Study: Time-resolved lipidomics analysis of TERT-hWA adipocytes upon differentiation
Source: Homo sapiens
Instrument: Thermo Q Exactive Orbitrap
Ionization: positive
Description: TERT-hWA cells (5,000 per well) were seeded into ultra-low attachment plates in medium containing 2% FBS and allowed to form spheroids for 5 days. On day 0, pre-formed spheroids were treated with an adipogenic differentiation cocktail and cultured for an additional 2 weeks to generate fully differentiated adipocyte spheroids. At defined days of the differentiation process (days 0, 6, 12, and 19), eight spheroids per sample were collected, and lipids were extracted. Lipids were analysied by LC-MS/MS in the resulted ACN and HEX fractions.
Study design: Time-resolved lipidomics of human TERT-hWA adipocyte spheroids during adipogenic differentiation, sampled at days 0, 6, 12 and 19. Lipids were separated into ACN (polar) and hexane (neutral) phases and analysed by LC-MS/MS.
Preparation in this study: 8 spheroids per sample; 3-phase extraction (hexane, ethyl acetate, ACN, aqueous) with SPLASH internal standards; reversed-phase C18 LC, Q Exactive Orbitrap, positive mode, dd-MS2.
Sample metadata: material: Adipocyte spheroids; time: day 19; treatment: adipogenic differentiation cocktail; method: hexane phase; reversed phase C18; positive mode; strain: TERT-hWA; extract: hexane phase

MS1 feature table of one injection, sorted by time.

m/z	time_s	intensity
360.238	60	4.5e4
298.238	60	4.0e4
326.233	60	3.9e4
362.217	60	3.5e4
360.201	60	3.1e4
321.205	60	2.0e4
326.269	60	1.9e4
266.233	62	1.9e5
294.264	62	1.6e5
271.189	62	1.1e5
256.191	62	9.4e4
290.284	62	8.4e4
311.186	62	8.2e4
432.239	62	6.5e4
253.143	62	6.0e4
386.255	62	5.7e4
332.207	62	5.7e4
297.170	62	5.1e4
304.300	62	5.1e4
674.506	62	4.5e4
288.254	62	4.1e4
250.210	62	3.6e4
332.331	62	3.5e4
629.371	62	2.8e4
313.163	62	2.6e4
318.191	65	1.3e5
308.763	65	6.2e4
322.738	65	4.9e4
310.760	65	3.9e4
306.766	65	3.9e4
264.780	65	3.9e4
266.139	65	3.7e4
276.144	65	3.2e4
281.139	65	3.1e4
368.822	65	3.0e4
368.719	65	2.5e4
386.688	65	2.5e4
268.773	65	2.5e4
457.278	65	1.8e4
324.735	68	7.6e4
282.835	68	6.2e4
382.694	68	6.0e4
384.691	68	5.4e4
326.732	68	5.2e4
250.804	68	4.9e4
266.777	68	4.1e4
398.752	68	3.9e4
380.697	68	3.9e4
291.831	68	3.7e4
442.650	68	3.5e4
424.680	68	3.3e4
284.850	68	3.0e4
289.834	68	2.8e4
466.667	68	2.7e4
307.803	68	2.3e4
286.949	68	2.3e4
364.725	68	2.0e4
500.609	68	1.8e4
526.623	68	1.7e4
444.648	68	1.7e4
464.670	68	1.7e4
376.270	70	1.1e5
298.202	70	9.8e4
440.653	70	3.6e4
426.678	70	3.3e4
456.711	70	3.3e4
353.195	70	3.0e4
366.722	70	3.0e4
252.801	70	2.7e4
498.612	70	2.3e4
454.714	70	2.3e4
482.639	70	2.0e4
342.790	70	1.9e4
450.695	70	1.7e4
293.828	70	1.7e4
286.847	70	1.2e4
369.191	73	2.1e5
342.228	73	2.1e5
328.134	73	1.8e5
351.249	73	1.6e5
269.175	73	1.1e5
400.270	73	1.0e5
314.233	73	9.6e4
340.794	73	5.7e4
402.764	73	2.8e4
350.750	73	2.5e4
406.711	73	2.5e4
279.196	73	2.0e4
283.226	73	1.9e4
514.670	73	1.7e4
370.259	76	1.2e5
316.249	76	7.8e4
315.136	76	6.6e4
256.821	76	6.1e4
314.780	76	5.2e4
732.548	76	3.4e4
258.818	76	3.1e4
374.254	76	3.1e4
374.736	76	2.0e4
307.248	76	1.9e4
410.705	76	1.7e4
263.164	76	1.5e4
300.217	78	2.3e5
328.249	78	1.3e5
283.191	78	1.2e5
402.286	78	7.0e4
312.783	78	3.7e4
316.777	78	3.3e4
408.708	78	2.6e4
404.265	78	2.2e4
379.252	78	1.8e4
374.291	78	1.7e4
358.260	78	1.6e4
323.222	81	2.3e5
368.280	81	1.7e5
316.212	81	1.2e5
299.176	81	6.7e4
253.180	81	6.0e4
338.797	81	5.9e4
368.244	81	5.2e4
265.180	81	4.0e4
364.306	81	2.4e4
378.930	81	2.3e4
348.140	81	1.9e4
432.725	81	1.3e4
334.223	83	9.2e4
280.838	83	8.7e4
273.861	83	4.9e4
362.254	83	4.5e4
396.756	83	3.7e4
292.791	83	3.0e4
267.918	83	2.8e4
372.739	83	2.5e4
400.749	83	2.3e4
416.301	83	2.3e4
261.222	83	1.8e4
364.234	83	1.7e4
311.221	83	1.7e4
268.140	83	1.5e4
395.814	83	1.4e4
360.275	83	1.2e4
370.202	86	1.9e5
325.144	86	1.4e5
290.794	86	4.3e4
316.939	86	3.4e4
348.752	86	2.9e4
342.170	86	2.8e4
404.820	86	2.5e4
430.698	86	2.2e4
328.820	86	2.0e4
283.840	86	1.7e4
338.218	86	1.7e4
256.093	86	1.6e4
565.354	86	1.6e4
306.228	86	1.5e4
316.795	86	1.3e4
342.829	86	1.2e4
350.269	89	1.2e5
308.222	89	9.8e4
364.285	89	9.0e4
266.212	89	6.0e4
386.291	89	5.3e4
254.824	89	5.0e4
302.154	89	4.1e4
293.211	89	3.1e4
290.135	89	3.0e4
251.879	89	2.1e4
432.695	89	1.8e4
609.380	89	1.5e4
337.201	91	1.4e5
366.264	91	6.5e4
338.233	91	4.9e4
292.150	91	2.9e4
274.274	91	1.9e4
388.343	91	1.8e4
354.228	94	1.3e5
325.201	94	8.7e4
306.264	94	2.4e4
428.301	94	2.2e4
422.770	94	2.1e4
307.191	94	2.0e4
352.784	94	1.9e4
281.211	94	1.8e4
454.328	94	1.5e4
326.269	94	1.5e4
358.295	97	5.8e4
313.237	97	4.7e4
573.409	97	3.2e4
340.285	97	3.1e4
326.823	97	2.1e4
378.321	97	1.4e4
551.396	100	6.7e4
372.275	100	5.8e4
251.201	100	5.3e4
424.766	100	1.5e4
280.191	100	1.3e4
322.811	100	1.3e4
261.110	100	1.3e4
529.383	102	9.7e4
448.320	102	3.0e4
485.357	105	2.2e5
507.370	105	1.6e5
269.211	105	8.9e4
426.307	105	3.5e4
590.427	105	1.8e4
312.230	108	1.3e5
492.317	108	1.1e5
908.653	108	7.0e4
464.286	108	6.2e4
384.238	108	5.4e4
952.679	108	4.0e4
790.553	108	2.3e4
382.837	108	1.9e4
276.181	108	1.3e4
864.626	110	1.2e5
330.219	110	1.2e5
746.527	110	3.5e4
354.264	110	3.5e4
430.317	110	2.9e4
352.248	110	2.7e4
491.375	110	2.4e4
302.269	110	2.2e4
265.144	110	2.2e4
532.385	110	1.9e4
257.211	110	1.6e4
334.764	110	1.5e4
286.165	110	1.4e4
256.300	110	1.3e4
820.600	113	2.5e5
259.191	113	2.4e5
444.309	113	2.3e5
278.894	113	8.5e4
702.500	113	6.9e4
305.253	113	3.6e4
336.852	113	3.6e4
440.359	113	2.1e4
358.781	113	1.9e4
285.964	113	1.8e4
274.808	113	1.3e4
614.448	116	1.3e5
397.304	116	8.8e4
658.475	116	8.2e4
318.243	116	2.8e4
264.853	116	1.6e4
352.837	116	1.5e4
256.191	116	1.4e4
386.291	118	1.7e5
488.359	118	4.3e4
396.333	118	2.5e4
462.147	118	1.6e4
480.841	118	1.4e4
570.422	121	1.9e5
300.992	121	6.3e4
766.531	121	4.9e4
327.217	121	2.7e4
277.216	121	2.6e4
444.332	124	4.7e4
400.307	124	4.1e4
293.175	124	2.9e4
672.526	124	2.5e4
309.283	124	1.8e4
722.505	126	9.5e4
291.195	126	5.6e4
284.838	126	3.1e4
318.166	126	3.0e4
510.401	126	2.3e4
270.862	126	2.1e4
293.288	126	2.0e4
305.269	126	1.6e4
394.811	126	1.5e4
678.479	129	1.7e5
312.253	129	1.5e5
466.374	129	6.1e4
284.222	129	5.5e4
322.295	129	3.4e4
586.453	129	2.5e4
384.311	129	2.4e4
354.822	129	2.0e4
630.479	129	1.8e4
434.170	132	2.5e5
368.280	132	1.7e5
389.112	132	1.5e5
422.348	132	1.5e5
340.248	132	1.2e5
374.290	132	7.2e4
411.094	132	5.3e4
406.139	132	4.9e4
267.159	132	4.9e4
297.083	132	3.8e4
280.891	132	2.8e4
294.878	132	2.6e4
356.948	132	2.6e4
585.477	132	2.5e4
286.834	132	2.2e4
400.912	132	2.0e4
323.056	132	2.0e4
410.782	132	1.6e4
283.890	132	1.6e4
340.284	132	1.5e4
432.196	134	7.0e4
516.354	134	3.0e4
542.427	134	2.6e4
453.341	134	1.6e4
275.124	134	1.6e4
299.350	134	1.4e4
378.322	137	1.8e5
350.290	137	6.8e4
279.195	137	4.3e4
268.865	137	3.5e4
422.809	137	2.4e4
368.810	137	2.0e4
472.328	137	1.9e4
582.208	137	1.7e4
425.215	140	1.2e5
672.490	140	6.0e4
497.424	140	5.9e4
334.295	140	5.7e4
420.260	140	3.3e4
498.401	140	3.0e4
355.245	140	3.0e4
473.345	140	2.7e4
258.243	140	1.5e4
338.217	140	1.5e4
530.406	142	1.6e5
628.463	142	8.8e4
429.319	142	8.3e4
407.337	142	6.1e4
507.330	142	4.5e4
463.343	142	4.1e4
454.374	142	3.1e4
300.822	142	2.5e4
434.853	142	1.8e4
480.354	145	9.2e4
323.222	145	6.9e4
463.303	145	5.3e4
369.264	145	4.9e4
306.264	145	2.1e4
454.328	145	2.1e4
275.237	145	1.8e4
584.438	148	1.3e5
306.852	148	6.8e4
385.293	148	4.6e4
307.190	148	3.9e4
352.824	148	3.1e4
820.600	148	2.9e4
441.321	148	2.8e4
338.849	148	2.3e4
340.249	151	2.5e5
397.295	151	1.7e5
540.411	151	1.7e5
419.277	151	7.0e4
776.574	151	6.0e4
305.211	151	5.3e4
420.812	151	2.7e4
346.010	151	2.4e4
271.154	151	2.0e4
275.201	151	1.7e4
348.878	151	1.7e4
302.269	151	1.6e4
308.222	153	1.5e5
294.866	153	7.5e4
311.221	153	6.4e4
265.180	153	6.2e4
341.266	153	5.3e4
362.866	153	3.5e4
352.248	153	2.5e4
338.921	153	1.6e4
496.385	156	2.3e5
375.251	156	8.2e4
732.547	156	8.1e4
353.269	156	3.9e4
746.563	156	2.8e4
560.416	156	2.8e4
442.337	156	2.6e4
404.839	156	2.5e4
256.191	156	1.4e4
277.216	156	1.4e4
354.301	159	2.4e5
360.230	159	2.1e5
326.269	159	1.9e5
688.521	159	1.3e5
331.224	159	1.2e5
444.323	159	8.1e4
364.811	159	3.5e4
285.243	159	3.1e4
570.424	159	2.3e4
366.264	159	2.1e4
644.495	162	1.8e5
486.343	162	7.1e4
342.300	162	4.9e4
516.390	162	4.3e4
702.537	162	3.5e4
368.810	162	1.9e4
360.208	162	1.7e4
256.093	162	1.6e4
400.912	162	1.5e4
281.843	162	1.4e4
480.390	164	2.6e4
408.781	164	2.2e4
287.201	164	1.7e4
